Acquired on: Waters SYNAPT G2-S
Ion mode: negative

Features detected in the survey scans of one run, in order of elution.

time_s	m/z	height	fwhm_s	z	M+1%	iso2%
423	235.099	5.8e2	8	-	-	-
423	566.244	5.0e2	17	-	-	-
424	379.175	7.0e2	65	-	-	-
424	498.259	4.4e2	21	-	-	-
424	363.017	4.0e2	8	-	-	-
424	505.308	3.8e2	12	-	-	-
425	335.058	1.4e3	5	-	-	-
425	339.048	1.4e3	3	-	-	-
425	543.261	1.4e3	11	-	-	-
425	849.154	1.2e3	6	-	-	-
425	498.263	6.8e2	13	-	-	-
425	565.245	5.3e2	13	-	-	-
425	287.612	5.2e2	18	-	-	-
425	137.024	4.9e2	10	-	-	-
425	491.285	4.7e2	18	-	-	-
426	529.282	4.0e3	5	1	32	-
426	975.478	3.8e3	4	-	-	-
426	571.187	3.5e3	4	-	-	-
426	639.175	2.9e3	4	-	-	-
426	385.132	2.4e3	6	-	-	-
426	781.164	2.2e3	6	-	-	-
426	335.101	1.6e3	6	-	-	-
426	567.174	1.5e3	9	-	-	-
426	707.162	1.3e3	4	-	-	-
426	421.258	1.1e3	17	-	-	-
426	775.148	8.5e2	3	-	-	-
426	661.166	4.9e2	7	-	-	-
426	309.099	4.5e2	14	-	-	-
426	621.231	4.3e2	4	-	-	-
426	843.139	4.3e2	6	-	-	-
426	551.265	3.8e2	9	-	-	-
427	134.007	4.1e3	6	-	-	-
427	394.886	2.5e3	6	-	-	-
427	528.299	1.8e3	5	-	-	-
427	396.884	1.3e3	6	-	-	-
427	701.373	1.3e3	8	-	-	-
427	527.266	1.1e3	7	-	-	-
427	507.206	6.1e2	7	-	-	-
427	373.168	5.9e2	15	-	-	-
427	488.280	4.7e2	7	-	-	-
